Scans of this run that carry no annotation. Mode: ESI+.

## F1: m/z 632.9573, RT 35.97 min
m=252.2260 h=10
m=264.2411 h=100
m=282.2541 h=17
m=382.8351 h=7
m=424.7170 h=5
m=466.8420 h=7
m=481.8850 h=4
m=508.9730 h=6
m=550.9890 h=8
m=614.7120 h=4

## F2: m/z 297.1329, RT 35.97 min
m=54.9820 h=23
m=56.9971 h=36
m=69.0060 h=19
m=72.9960 h=22
m=81.0640 h=24
m=90.9580 h=19
m=97.0130 h=20
m=225.0170 h=27
m=227.0070 h=100
m=281.0040 h=20

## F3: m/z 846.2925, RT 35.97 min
m=148.9430 h=20
m=166.9450 h=30
m=184.1040 h=20
m=221.0720 h=93
m=225.0990 h=100
m=239.0600 h=97
m=286.2480 h=32
m=295.0440 h=57
m=298.9500 h=87
m=369.0091 h=25

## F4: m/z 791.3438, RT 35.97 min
m=86.1200 h=6
m=184.0831 h=100
m=264.1650 h=5
m=314.3650 h=28
m=315.3600 h=52
m=609.5541 h=3
m=651.5710 h=5
m=733.6410 h=3
m=775.3730 h=13

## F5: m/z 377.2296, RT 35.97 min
m=56.9901 h=11
m=105.0860 h=22
m=135.0110 h=17
m=151.0631 h=13
m=162.0430 h=12
m=163.0920 h=11
m=179.0940 h=22
m=184.9840 h=17
m=335.0950 h=13
m=336.1830 h=100

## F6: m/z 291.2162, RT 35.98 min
m=56.9621 h=96
m=58.9600 h=20
m=95.0840 h=25
m=104.9510 h=16
m=120.9900 h=100
m=149.1201 h=14
m=161.1220 h=15
m=189.0811 h=15
m=197.0950 h=35
m=273.0530 h=20

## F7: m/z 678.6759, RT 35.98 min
m=292.2680 h=16
m=310.3470 h=25
m=368.4300 h=20
m=386.6830 h=15
m=428.7350 h=14
m=470.8490 h=24
m=512.8801 h=26
m=527.8240 h=15
m=554.9470 h=31
m=660.7161 h=100

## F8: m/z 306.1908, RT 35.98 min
m=54.9290 h=6
m=56.8930 h=6
m=69.0410 h=8
m=85.0690 h=4
m=88.1131 h=12
m=99.0170 h=100
m=112.8960 h=8
m=143.1580 h=5
m=171.2080 h=7
m=264.1180 h=6

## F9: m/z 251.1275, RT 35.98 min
m=56.9250 h=14
m=58.9310 h=100
m=94.9601 h=15
m=99.0220 h=23
m=116.9990 h=4
m=121.1170 h=5
m=148.9570 h=22
m=153.1040 h=6
m=163.0170 h=5
m=233.0860 h=10

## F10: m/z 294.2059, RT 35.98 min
m=57.0150 h=36
m=101.0431 h=7
m=123.0630 h=13
m=161.1450 h=41
m=164.9890 h=17
m=175.0760 h=16
m=203.1631 h=30
m=221.0011 h=100
m=238.0810 h=7
m=251.9740 h=7

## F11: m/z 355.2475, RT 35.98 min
m=56.9430 h=21
m=71.0120 h=6
m=72.9341 h=63
m=91.0350 h=58
m=149.1510 h=6
m=249.1391 h=15
m=267.0421 h=11
m=268.9791 h=13
m=277.2950 h=6
m=285.0391 h=100

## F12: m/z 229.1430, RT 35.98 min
m=55.0160 h=7
m=56.9480 h=4
m=68.9891 h=19
m=83.0831 h=5
m=88.0230 h=10
m=100.1020 h=100
m=108.0321 h=7
m=114.1111 h=13
m=115.0720 h=12
m=150.9871 h=6

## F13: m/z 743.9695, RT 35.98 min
m=183.9951 h=88
m=413.7761 h=34
m=455.8061 h=32
m=470.6950 h=29
m=498.0490 h=28
m=512.8751 h=59
m=538.8531 h=23
m=539.8751 h=80
m=579.8621 h=21
m=621.9100 h=100

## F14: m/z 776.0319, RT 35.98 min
m=429.0050 h=46
m=429.7190 h=59
m=487.1500 h=55
m=513.9930 h=82
m=544.9171 h=44
m=545.8571 h=80
m=581.9290 h=100
m=594.9330 h=61
m=608.9611 h=67
m=718.9850 h=98

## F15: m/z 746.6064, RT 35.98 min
m=183.9731 h=100
m=286.2280 h=14
m=605.4970 h=5

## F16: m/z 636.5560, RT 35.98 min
m=264.2161 h=88
m=337.2000 h=85
m=339.3470 h=100
m=428.6660 h=18
m=470.8600 h=20
m=484.8000 h=33
m=498.8621 h=18
m=513.0880 h=24
m=601.5750 h=76
m=636.5620 h=81

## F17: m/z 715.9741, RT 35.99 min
m=385.7610 h=62
m=426.7420 h=39
m=427.7721 h=75
m=469.8480 h=60
m=484.7111 h=38
m=511.8751 h=100
m=515.9160 h=51
m=543.8881 h=37
m=580.0200 h=69
m=607.0310 h=42

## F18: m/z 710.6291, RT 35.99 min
m=95.1161 h=18
m=314.1390 h=22
m=411.2550 h=15
m=437.3311 h=74
m=437.7160 h=21
m=505.9051 h=15
m=523.6100 h=14
m=551.5980 h=100
m=569.6111 h=19
m=605.4771 h=16

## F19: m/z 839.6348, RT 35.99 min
m=86.0281 h=5
m=184.0820 h=100
m=184.9960 h=14
m=552.5970 h=3
m=656.6450 h=10
m=695.5450 h=5
m=780.6420 h=13

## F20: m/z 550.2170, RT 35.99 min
m=221.0950 h=9
m=239.0780 h=14
m=240.0990 h=11
m=241.1360 h=12
m=356.9430 h=35
m=385.0050 h=70
m=426.8651 h=100
m=468.9240 h=57
m=497.3140 h=9
m=510.9741 h=22

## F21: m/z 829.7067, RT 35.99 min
m=86.1130 h=8
m=151.0701 h=7
m=184.0891 h=100
m=285.1220 h=11
m=299.1351 h=7
m=563.4221 h=12
m=565.3800 h=9
m=645.4930 h=9
m=646.4360 h=21
m=829.7191 h=27

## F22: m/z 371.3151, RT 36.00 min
m=73.0281 h=47
m=91.0101 h=100
m=93.0100 h=25
m=111.0721 h=29
m=129.1340 h=27
m=285.0060 h=37
m=285.8321 h=18
m=287.0551 h=92
m=355.4351 h=22
m=357.1041 h=39

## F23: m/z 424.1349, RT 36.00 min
m=56.9281 h=9
m=82.9320 h=5
m=99.0340 h=100
m=101.0820 h=5
m=132.9340 h=7
m=239.0141 h=5
m=282.9940 h=7
m=352.2081 h=7
m=353.8921 h=25
m=406.2350 h=5

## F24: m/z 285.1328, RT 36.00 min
m=54.9090 h=59
m=56.9710 h=89
m=81.1040 h=38
m=88.0750 h=61
m=95.0531 h=43
m=99.0900 h=100
m=142.0251 h=83
m=143.0951 h=59
m=144.1530 h=62
m=268.9570 h=86

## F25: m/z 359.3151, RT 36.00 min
m=54.9400 h=12
m=57.0151 h=10
m=71.0860 h=6
m=80.9710 h=7
m=95.0290 h=7
m=99.1241 h=100
m=100.0700 h=46
m=177.1840 h=6
m=270.0070 h=10
m=341.2860 h=11

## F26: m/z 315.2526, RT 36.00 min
m=54.8971 h=20
m=56.9331 h=36
m=91.0061 h=26
m=97.1060 h=21
m=121.0881 h=47
m=139.1451 h=100
m=149.0240 h=33
m=185.0950 h=29
m=203.1490 h=91
m=226.0450 h=23

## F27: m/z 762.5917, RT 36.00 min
m=86.0430 h=5
m=184.0101 h=100
m=185.0020 h=25
m=186.0060 h=11

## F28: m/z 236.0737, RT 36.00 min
m=55.9891 h=40
m=56.9931 h=50
m=95.0800 h=50
m=103.9990 h=43
m=104.9640 h=18
m=133.1581 h=23
m=141.0320 h=62
m=179.0421 h=14
m=180.2070 h=32
m=219.0590 h=100

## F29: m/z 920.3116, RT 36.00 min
m=149.0400 h=29
m=167.0290 h=25
m=221.1241 h=66
m=224.9910 h=79
m=226.9191 h=13
m=239.0820 h=100
m=295.0240 h=53
m=299.0320 h=44
m=313.0280 h=20
m=368.9760 h=45

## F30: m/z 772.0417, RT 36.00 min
m=148.9981 h=33
m=221.0860 h=84
m=225.0730 h=72
m=239.0680 h=100
m=295.0460 h=65
m=299.0400 h=50
m=369.1560 h=34
m=506.8530 h=45
m=538.9040 h=24
m=712.0920 h=26

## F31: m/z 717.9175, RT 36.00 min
m=386.7111 h=80
m=428.6650 h=66
m=429.0040 h=51
m=443.7550 h=36
m=470.8940 h=85
m=512.9050 h=100
m=516.7910 h=68
m=544.8560 h=49
m=580.9141 h=79
m=608.0110 h=60

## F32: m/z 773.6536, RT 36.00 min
m=184.0970 h=100
m=382.8240 h=10
m=424.7420 h=17
m=466.9490 h=15
m=508.9200 h=30
m=540.9210 h=13
m=604.0911 h=13
m=649.6830 h=12
m=713.8410 h=13
m=773.6440 h=15

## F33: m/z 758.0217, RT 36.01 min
m=184.0681 h=100
m=298.9850 h=16
m=356.7141 h=8
m=358.8510 h=6
m=384.7320 h=10
m=426.8300 h=9
m=468.7111 h=9
m=510.9210 h=15
m=525.7421 h=6
m=552.9680 h=20

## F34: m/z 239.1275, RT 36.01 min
m=57.0501 h=46
m=72.9940 h=35
m=89.0360 h=42
m=91.0431 h=61
m=95.0441 h=23
m=97.1331 h=16
m=105.0130 h=44
m=123.0680 h=16
m=149.0680 h=15
m=221.1091 h=100

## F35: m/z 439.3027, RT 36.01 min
m=56.9970 h=9
m=327.0770 h=75
m=379.3621 h=11
m=383.1520 h=100

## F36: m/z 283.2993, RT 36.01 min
m=54.9321 h=12
m=88.1011 h=40
m=142.0540 h=100

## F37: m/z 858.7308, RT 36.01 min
m=146.9440 h=6
m=184.0661 h=100
m=428.7191 h=3
m=547.3571 h=9
m=547.6720 h=11
m=576.0630 h=3
m=640.1060 h=3
m=675.5350 h=25
m=775.6501 h=3
m=799.5771 h=9

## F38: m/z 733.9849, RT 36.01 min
m=184.0290 h=100
m=426.3831 h=21
m=426.9300 h=35
m=468.9670 h=30
m=483.8920 h=19
m=510.8481 h=21
m=542.8190 h=26
m=543.1250 h=35
m=564.8741 h=33
m=578.5840 h=18

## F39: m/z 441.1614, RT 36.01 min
m=59.0060 h=26
m=87.9881 h=12
m=99.0950 h=100
m=102.1300 h=23
m=159.8741 h=13
m=352.9270 h=30
m=357.7370 h=35
m=372.0771 h=24
m=382.2101 h=30
m=399.8500 h=23

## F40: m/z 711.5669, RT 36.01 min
m=97.1140 h=8
m=343.1980 h=24
m=464.9331 h=12
m=552.5360 h=18
m=560.9850 h=14
m=570.5601 h=100
m=570.9611 h=25
m=574.8990 h=10
m=582.4280 h=16
m=711.5580 h=50

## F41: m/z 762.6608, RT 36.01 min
m=83.1040 h=4
m=184.0620 h=100
m=185.0011 h=30
m=185.9641 h=18
m=187.2000 h=3
m=466.4210 h=3
m=490.3420 h=3
m=576.2780 h=3
m=576.6560 h=5

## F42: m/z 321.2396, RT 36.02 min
m=56.9850 h=40
m=68.9690 h=85
m=81.0470 h=71
m=83.1000 h=71
m=94.9721 h=52
m=97.0550 h=60
m=99.0421 h=100
m=121.0520 h=51
m=149.1790 h=38
m=303.3440 h=69

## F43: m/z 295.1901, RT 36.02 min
m=56.9430 h=12
m=73.0281 h=23
m=73.9141 h=8
m=87.0160 h=11
m=91.0511 h=22
m=92.0420 h=10
m=224.9881 h=50
m=226.0690 h=100
m=227.0820 h=6
m=228.0231 h=12

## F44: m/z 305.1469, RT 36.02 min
m=56.9050 h=19
m=69.0220 h=29
m=85.0670 h=19
m=109.1060 h=24
m=111.0680 h=27
m=112.0331 h=27
m=123.1151 h=20
m=164.0510 h=20
m=287.1410 h=36
m=305.1440 h=100

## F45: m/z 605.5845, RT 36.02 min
m=70.9950 h=7
m=80.9990 h=9
m=95.0520 h=12
m=109.1140 h=7
m=264.2960 h=13
m=265.2570 h=6
m=299.2071 h=94
m=346.3890 h=100
m=570.5760 h=87
m=605.5840 h=43

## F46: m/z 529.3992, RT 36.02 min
m=86.0471 h=5
m=102.1321 h=22
m=104.1310 h=72
m=183.9921 h=100
m=511.4280 h=19

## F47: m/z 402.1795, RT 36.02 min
m=98.9960 h=100
m=100.0430 h=42
m=221.1390 h=36
m=222.1611 h=41
m=225.0410 h=73
m=226.0800 h=80
m=239.1241 h=49
m=240.0350 h=40
m=296.1450 h=68
m=300.1240 h=33

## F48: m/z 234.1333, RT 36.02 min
m=54.9860 h=20
m=56.9070 h=12
m=83.0711 h=11
m=89.0310 h=12
m=101.0741 h=25
m=111.0320 h=82
m=155.0011 h=96
m=173.0910 h=100
m=199.1600 h=16
m=217.1400 h=100

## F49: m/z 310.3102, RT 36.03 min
m=56.9741 h=30
m=59.0020 h=74
m=60.0441 h=17
m=69.0020 h=21
m=82.9451 h=22
m=97.0321 h=33
m=101.0800 h=100
m=109.1020 h=19
m=111.0400 h=25
m=265.1610 h=20

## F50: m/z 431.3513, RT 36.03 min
m=71.0280 h=24
m=90.9910 h=21
m=149.0201 h=18
m=150.9450 h=36
m=165.0210 h=22
m=167.0760 h=100
m=207.0731 h=23
m=358.8500 h=19
m=360.9280 h=67
m=361.4130 h=20

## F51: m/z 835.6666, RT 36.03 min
m=146.9200 h=9
m=184.0970 h=100
m=185.0450 h=12
m=630.4910 h=3
m=651.5521 h=3
m=652.6490 h=83
m=653.2380 h=3
m=776.6820 h=54

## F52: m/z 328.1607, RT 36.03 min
m=57.0141 h=6
m=83.0341 h=4
m=85.0470 h=4
m=91.0990 h=13
m=98.9920 h=19
m=220.7500 h=7
m=221.1290 h=71
m=225.0400 h=37
m=239.0290 h=100
m=310.0911 h=4

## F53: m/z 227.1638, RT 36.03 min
m=54.9891 h=100
m=56.9730 h=4
m=68.9890 h=3
m=72.9400 h=20
m=83.0611 h=51
m=95.0840 h=4
m=121.0990 h=4
m=209.1430 h=4

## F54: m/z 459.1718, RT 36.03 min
m=148.9581 h=53
m=159.0271 h=88
m=166.9881 h=50
m=221.1110 h=37
m=222.1090 h=35
m=225.0141 h=59
m=226.0510 h=43
m=240.0670 h=56
m=299.9971 h=41
m=383.3210 h=100

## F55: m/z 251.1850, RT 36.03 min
m=57.0360 h=32
m=58.9120 h=100
m=59.9610 h=30
m=148.9600 h=30
m=150.1850 h=12
m=196.0720 h=69
m=210.0640 h=16
m=224.0460 h=24
m=234.0930 h=52
m=235.1570 h=76

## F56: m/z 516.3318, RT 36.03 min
m=85.0950 h=8
m=87.9970 h=7
m=102.0840 h=100
m=119.0940 h=27
m=127.1150 h=8
m=135.1140 h=6
m=285.0611 h=8
m=327.2200 h=19
m=355.3340 h=26
m=415.1410 h=16

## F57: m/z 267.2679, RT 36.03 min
m=56.9871 h=100
m=69.0070 h=24
m=70.9790 h=23
m=81.0880 h=20
m=95.0010 h=30
m=109.0910 h=33
m=147.1251 h=17
m=149.1270 h=19
m=151.0941 h=20
m=249.0600 h=25

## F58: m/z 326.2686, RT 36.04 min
m=56.9780 h=29
m=58.9870 h=100
m=71.1011 h=38
m=85.0681 h=26
m=88.0650 h=59
m=89.0490 h=33
m=121.1280 h=37
m=165.0091 h=17
m=183.0500 h=41
m=242.0680 h=67

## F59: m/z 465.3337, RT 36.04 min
m=56.9260 h=25
m=74.0050 h=31
m=83.0971 h=23
m=84.9640 h=32
m=97.0681 h=28
m=120.9781 h=24
m=312.7891 h=23
m=361.0680 h=37
m=361.9341 h=100
m=431.9861 h=47

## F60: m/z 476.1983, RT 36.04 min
m=88.0390 h=17
m=141.9810 h=100
m=166.9820 h=12
m=223.0810 h=11
m=226.9551 h=11
m=238.9550 h=11
m=241.0670 h=10
m=297.0400 h=9
m=300.9450 h=10
m=302.1060 h=12

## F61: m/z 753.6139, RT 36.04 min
m=184.0170 h=100
m=185.0681 h=37
m=186.1050 h=13
m=550.9760 h=4
m=570.6201 h=19

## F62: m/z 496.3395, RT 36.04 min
m=86.0380 h=6
m=104.0670 h=65
m=184.0480 h=100
m=383.3320 h=5
m=384.1300 h=22
m=439.1340 h=5
m=440.1711 h=37
m=478.1430 h=7
m=478.5200 h=7
m=496.3460 h=73

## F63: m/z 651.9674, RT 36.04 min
m=264.2310 h=100
m=265.3120 h=77
m=425.8751 h=36
m=440.9401 h=26
m=467.7981 h=51
m=482.8310 h=25
m=509.9870 h=76
m=524.8900 h=35
m=551.9880 h=93
m=633.7830 h=24

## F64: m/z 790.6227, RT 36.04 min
m=86.0400 h=6
m=184.0791 h=100
m=185.1010 h=24
m=186.1070 h=12
m=731.5151 h=5

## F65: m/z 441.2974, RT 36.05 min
m=83.0890 h=7
m=99.0301 h=100
m=123.1620 h=7
m=158.9581 h=18
m=180.9880 h=9
m=199.0411 h=7
m=265.2020 h=8
m=315.0731 h=10
m=352.1600 h=39
m=381.3690 h=16

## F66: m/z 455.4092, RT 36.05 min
m=56.8970 h=11
m=70.9741 h=15
m=85.0370 h=10
m=149.0591 h=18
m=167.0630 h=17
m=184.0200 h=8
m=213.0950 h=10
m=231.1450 h=100
m=287.2120 h=8
m=357.8530 h=8

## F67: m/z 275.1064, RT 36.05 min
m=56.9690 h=12
m=95.1300 h=13
m=105.0790 h=100
m=111.0490 h=17
m=123.1170 h=38
m=134.9711 h=13
m=149.0500 h=25
m=197.1261 h=52
m=201.1690 h=20
m=257.0990 h=32

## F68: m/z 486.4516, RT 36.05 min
m=59.9921 h=100
m=74.1050 h=6
m=102.1121 h=17
m=291.1431 h=8
m=358.4240 h=11
m=361.0571 h=5
m=374.6660 h=6
m=375.2090 h=5
m=401.3911 h=5
m=446.8911 h=8

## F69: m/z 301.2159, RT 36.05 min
m=70.9900 h=44
m=97.0810 h=41
m=108.9131 h=46
m=113.0951 h=45
m=123.1360 h=56
m=133.1570 h=51
m=147.1030 h=40
m=159.0880 h=44
m=255.1950 h=100
m=283.1810 h=63

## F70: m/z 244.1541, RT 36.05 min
m=54.9470 h=93
m=56.9630 h=10
m=58.0030 h=8
m=72.9710 h=25
m=83.0230 h=100
m=84.9770 h=7
m=159.9270 h=20
m=180.1770 h=7
m=188.0000 h=16
m=216.0360 h=14

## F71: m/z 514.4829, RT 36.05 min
m=71.0620 h=6
m=88.0721 h=100
m=100.0991 h=9
m=357.0050 h=23
m=385.1810 h=6
m=399.8591 h=8
m=402.7090 h=5
m=426.9491 h=8
m=458.2841 h=5
m=461.2840 h=6

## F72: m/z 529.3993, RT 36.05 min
m=86.1160 h=6
m=104.1330 h=81
m=105.1191 h=14
m=184.0331 h=100
m=184.8890 h=31
m=257.0850 h=5
m=369.3430 h=44
m=378.7370 h=4
m=461.8811 h=5
m=512.4740 h=29

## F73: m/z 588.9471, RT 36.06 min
m=356.7330 h=91
m=358.0240 h=100
m=373.0640 h=52
m=398.8230 h=46
m=400.0320 h=40
m=414.6931 h=89
m=441.7270 h=62
m=442.0330 h=57
m=456.9890 h=81
m=483.6650 h=32

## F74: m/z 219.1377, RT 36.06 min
m=54.9621 h=17
m=83.0780 h=12
m=83.9381 h=13
m=100.0471 h=100
m=100.9660 h=16
m=111.0210 h=28
m=112.0370 h=32
m=155.1190 h=12
m=156.0701 h=46
m=174.1510 h=24

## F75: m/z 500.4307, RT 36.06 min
m=74.0321 h=100
m=102.0831 h=4
m=203.0970 h=14
m=444.2190 h=4

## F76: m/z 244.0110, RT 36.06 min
m=54.9821 h=100
m=72.9570 h=27
m=106.9910 h=6
m=112.0640 h=10
m=114.0810 h=5
m=159.9131 h=23
m=188.0780 h=12
m=198.0241 h=6
m=215.8750 h=11
m=226.0850 h=14

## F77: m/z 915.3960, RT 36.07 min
m=142.0190 h=83
m=401.7751 h=32
m=621.5320 h=40
m=647.5291 h=100
m=672.5491 h=33
m=675.4560 h=34
m=771.4770 h=77
m=802.8080 h=43
m=830.6030 h=83
m=855.2370 h=53

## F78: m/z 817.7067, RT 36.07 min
m=86.0650 h=6
m=184.0560 h=100
m=185.0540 h=25
m=186.0110 h=7
m=634.6360 h=4
m=758.6210 h=8

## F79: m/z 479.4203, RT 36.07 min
m=83.1090 h=19
m=84.9930 h=29
m=97.1080 h=25
m=142.0101 h=100
m=149.0650 h=31
m=219.1440 h=19
m=223.0680 h=18
m=240.0720 h=17
m=241.1040 h=18
m=372.0781 h=33

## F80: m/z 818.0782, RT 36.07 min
m=184.1030 h=100
m=185.1281 h=16
m=185.8071 h=4
m=298.9990 h=4
m=355.9290 h=5
m=356.7641 h=5
m=384.8900 h=6
m=429.2260 h=4
m=553.0730 h=6
m=635.5681 h=6

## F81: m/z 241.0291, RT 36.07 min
m=54.9770 h=43
m=56.9441 h=100
m=69.0161 h=73
m=70.9821 h=43
m=83.0940 h=40
m=96.9481 h=41
m=104.9611 h=39
m=109.0700 h=42
m=185.0060 h=42
m=223.1250 h=64

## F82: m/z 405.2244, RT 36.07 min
m=56.9620 h=80
m=70.9520 h=76
m=85.0530 h=33
m=148.9220 h=69
m=225.7840 h=33
m=227.0250 h=42
m=227.9530 h=57
m=285.1100 h=55
m=298.0180 h=100
m=363.1671 h=35

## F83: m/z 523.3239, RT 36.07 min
m=81.0550 h=12
m=83.0910 h=11
m=95.1070 h=12
m=104.0690 h=49
m=105.0400 h=20
m=109.0840 h=10
m=123.0551 h=14
m=184.0110 h=100
m=184.8340 h=15
m=463.3360 h=23

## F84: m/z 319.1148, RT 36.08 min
m=85.0520 h=15
m=89.0080 h=13
m=95.0121 h=15
m=96.9611 h=14
m=98.9580 h=100
m=121.0571 h=40
m=245.0400 h=13
m=259.1171 h=14
m=273.2550 h=20
m=301.2280 h=43

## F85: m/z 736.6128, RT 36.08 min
m=184.0860 h=100
m=185.0340 h=36
m=186.0640 h=22
m=229.0551 h=48
m=437.4470 h=20
m=449.2550 h=43
m=495.2240 h=17
m=551.3361 h=31
m=577.5361 h=61
m=607.3900 h=31

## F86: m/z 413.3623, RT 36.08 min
m=57.0040 h=73
m=71.0340 h=77
m=85.0610 h=77
m=101.0240 h=55
m=102.0171 h=66
m=111.0641 h=77
m=115.1410 h=41
m=129.0880 h=72
m=189.0581 h=95
m=301.1350 h=100

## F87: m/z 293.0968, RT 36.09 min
m=57.0840 h=12
m=58.9971 h=7
m=93.1010 h=6
m=95.0050 h=7
m=97.1020 h=5
m=101.1081 h=55
m=122.9970 h=100
m=148.9010 h=18
m=197.0120 h=15
m=237.2790 h=5

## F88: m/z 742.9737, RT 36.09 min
m=184.0670 h=100
m=454.0280 h=22
m=468.6740 h=26
m=495.9170 h=51
m=509.9100 h=20
m=510.8920 h=61
m=524.7900 h=21
m=537.9400 h=83
m=619.9321 h=64
m=742.9680 h=50

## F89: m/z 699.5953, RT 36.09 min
m=71.0760 h=21
m=85.0320 h=22
m=104.9860 h=100
m=148.9651 h=24
m=221.0621 h=33
m=225.1020 h=47
m=239.0011 h=35
m=240.1140 h=27
m=299.0840 h=22
m=299.9510 h=21

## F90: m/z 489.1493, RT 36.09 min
m=104.9980 h=100
m=119.1461 h=24
m=123.1050 h=71
m=377.2491 h=17
m=393.1251 h=22
m=400.9481 h=31
m=411.2140 h=56
m=418.8930 h=22
m=433.2160 h=15
m=471.4960 h=27

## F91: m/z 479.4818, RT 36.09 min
m=71.0100 h=16
m=88.0880 h=29
m=97.0910 h=15
m=123.1590 h=20
m=142.1171 h=100
m=222.9990 h=15
m=237.2020 h=15
m=239.9820 h=16
m=285.2120 h=19
m=461.3910 h=28

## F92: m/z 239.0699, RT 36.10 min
m=56.9701 h=63
m=72.9751 h=25
m=88.9650 h=49
m=91.0311 h=67
m=95.0481 h=34
m=105.0721 h=42
m=133.1211 h=22
m=137.0010 h=23
m=197.1120 h=21
m=221.0740 h=100

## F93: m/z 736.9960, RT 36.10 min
m=228.9120 h=33
m=356.6701 h=51
m=426.8590 h=26
m=463.2801 h=36
m=468.8880 h=42
m=510.9120 h=100
m=525.9280 h=40
m=553.0670 h=97
m=577.5550 h=61
m=658.8831 h=72

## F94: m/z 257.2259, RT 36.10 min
m=54.8930 h=34
m=56.9901 h=100
m=69.0420 h=41
m=81.0210 h=35
m=85.0380 h=39
m=95.1070 h=46
m=108.0480 h=53
m=142.1060 h=36
m=183.1710 h=35
m=201.2120 h=55

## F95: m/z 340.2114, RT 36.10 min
m=56.9400 h=100
m=68.9910 h=38
m=100.0990 h=60
m=165.1530 h=57
m=193.0771 h=49
m=209.2220 h=41
m=210.1061 h=62
m=213.1060 h=45
m=227.1610 h=68
m=249.1340 h=69

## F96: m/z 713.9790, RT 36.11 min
m=354.9380 h=55
m=382.7500 h=100
m=397.7340 h=49
m=424.8400 h=85
m=481.9541 h=50
m=508.9370 h=100
m=512.9161 h=40
m=540.8701 h=47
m=576.9740 h=85
m=604.0441 h=55

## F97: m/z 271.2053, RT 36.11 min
m=57.0410 h=100
m=69.0360 h=86
m=70.9630 h=67
m=80.9960 h=65
m=109.0340 h=78
m=147.0170 h=93
m=169.0801 h=57
m=215.0661 h=86
m=229.1000 h=64
m=253.1880 h=91

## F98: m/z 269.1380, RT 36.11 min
m=54.9151 h=26
m=57.0000 h=73
m=69.0500 h=24
m=71.0390 h=40
m=83.0830 h=35
m=85.0831 h=31
m=99.0920 h=100
m=100.0931 h=31
m=158.0751 h=37
m=228.0150 h=30

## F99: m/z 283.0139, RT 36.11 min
m=57.0071 h=4
m=88.0480 h=35
m=142.1131 h=100

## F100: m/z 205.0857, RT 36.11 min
m=88.0740 h=73
m=146.1020 h=36
m=148.9920 h=51
m=150.0110 h=100
m=159.9660 h=58
m=164.1961 h=42
m=165.0521 h=68
m=177.8130 h=36
m=188.0701 h=40
m=190.8940 h=36

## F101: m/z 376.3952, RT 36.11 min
m=81.0590 h=38
m=95.0880 h=35
m=102.1000 h=36
m=109.0930 h=32
m=135.1200 h=36
m=146.8831 h=50
m=161.0760 h=43
m=171.0500 h=26
m=174.9871 h=42
m=341.2460 h=100

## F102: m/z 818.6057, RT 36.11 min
m=184.0040 h=100
m=185.0240 h=9
m=186.0180 h=7
m=635.5100 h=19
m=759.5670 h=10
m=818.6060 h=20

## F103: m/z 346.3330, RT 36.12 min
m=56.9230 h=60
m=66.8890 h=24
m=69.0380 h=52
m=74.0840 h=33
m=98.9080 h=100
m=102.0971 h=36
m=107.0570 h=26
m=121.0910 h=33
m=149.0421 h=26
m=328.3120 h=32

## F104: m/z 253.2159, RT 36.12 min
m=56.9061 h=66
m=69.0530 h=37
m=71.0100 h=31
m=95.0200 h=36
m=98.9921 h=80
m=109.0731 h=29
m=141.0520 h=62
m=151.1080 h=41
m=179.1070 h=36
m=197.0950 h=100

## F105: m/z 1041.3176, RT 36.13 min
m=356.9100 h=25
m=384.7600 h=39
m=426.8030 h=37
m=441.6971 h=29
m=467.8080 h=19
m=468.8460 h=38
m=483.9820 h=32
m=510.9760 h=66
m=525.8730 h=35
m=553.0261 h=100

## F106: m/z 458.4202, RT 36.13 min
m=71.0990 h=9
m=109.1221 h=17
m=127.1350 h=100
m=139.1491 h=8
m=153.0101 h=13
m=181.0040 h=32
m=185.1800 h=12
m=199.1600 h=23
m=203.1541 h=46
m=308.2361 h=25

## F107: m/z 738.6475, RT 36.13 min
m=71.0361 h=6
m=86.0280 h=5
m=95.1250 h=5
m=184.1430 h=100
m=185.1310 h=35
m=185.8970 h=4
m=313.3021 h=5
m=599.4260 h=13
m=628.3470 h=6
m=681.5870 h=6

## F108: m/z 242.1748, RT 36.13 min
m=54.9581 h=52
m=56.9690 h=100
m=83.1141 h=31
m=88.0310 h=47
m=109.0790 h=31
m=140.0220 h=36
m=182.0670 h=28
m=186.1180 h=26
m=200.0090 h=63
m=224.1181 h=43

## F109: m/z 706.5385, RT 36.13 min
m=86.0870 h=4
m=184.0531 h=100
m=185.1560 h=12
m=186.0300 h=6

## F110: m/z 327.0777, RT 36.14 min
m=91.0180 h=5
m=96.0811 h=5
m=98.9550 h=20
m=153.9810 h=7
m=221.1210 h=83
m=225.0240 h=33
m=227.0511 h=6
m=233.0671 h=6
m=238.2360 h=5
m=239.1100 h=100

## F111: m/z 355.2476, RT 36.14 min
m=56.9930 h=24
m=73.0011 h=68
m=74.0640 h=25
m=90.9301 h=66
m=92.0230 h=15
m=160.9970 h=12
m=249.1320 h=15
m=250.1540 h=18
m=285.0220 h=38
m=286.0911 h=100

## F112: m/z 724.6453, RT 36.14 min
m=95.0460 h=32
m=147.0480 h=41
m=266.2470 h=31
m=361.3121 h=53
m=425.3741 h=61
m=451.4230 h=32
m=479.4361 h=37
m=578.5330 h=29
m=600.4360 h=100
m=706.8340 h=46

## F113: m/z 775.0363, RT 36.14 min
m=184.0300 h=11
m=314.3451 h=57
m=315.3401 h=100
m=425.8271 h=10
m=467.7201 h=11
m=509.9471 h=24
m=513.9091 h=12
m=541.9460 h=10
m=577.9730 h=10
m=714.9410 h=10

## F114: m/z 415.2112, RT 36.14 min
m=69.0020 h=6
m=73.0900 h=9
m=74.1030 h=11
m=90.9460 h=7
m=111.1170 h=8
m=120.0950 h=100
m=123.0450 h=6
m=151.0520 h=8
m=216.0970 h=5
m=345.8760 h=21

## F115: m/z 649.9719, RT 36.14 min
m=264.2680 h=41
m=265.2940 h=100
m=266.2070 h=53
m=283.1820 h=27
m=423.6511 h=27
m=465.8741 h=37
m=507.8890 h=43
m=522.9620 h=69
m=549.9351 h=76
m=582.0071 h=26

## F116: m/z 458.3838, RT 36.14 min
m=88.0400 h=14
m=109.1310 h=18
m=127.1510 h=100
m=153.0370 h=14
m=181.0980 h=28
m=185.0981 h=11
m=199.0421 h=24
m=203.0820 h=49
m=308.2830 h=68
m=315.2061 h=13

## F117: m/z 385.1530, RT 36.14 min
m=148.9030 h=40
m=167.0241 h=28
m=223.1110 h=31
m=225.0381 h=62
m=226.0311 h=34
m=227.0370 h=100
m=241.1200 h=43
m=245.8871 h=29
m=300.9720 h=29
m=359.1560 h=28

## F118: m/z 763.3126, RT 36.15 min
m=125.1570 h=4
m=184.0500 h=100
m=185.0770 h=36
m=186.1220 h=23
m=286.1020 h=13
m=490.3300 h=4
m=575.8320 h=4
m=576.5950 h=5
m=745.3180 h=5
m=746.3210 h=8

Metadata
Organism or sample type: Homo sapiens
Instrument: Orbitrap Eclipse
Sample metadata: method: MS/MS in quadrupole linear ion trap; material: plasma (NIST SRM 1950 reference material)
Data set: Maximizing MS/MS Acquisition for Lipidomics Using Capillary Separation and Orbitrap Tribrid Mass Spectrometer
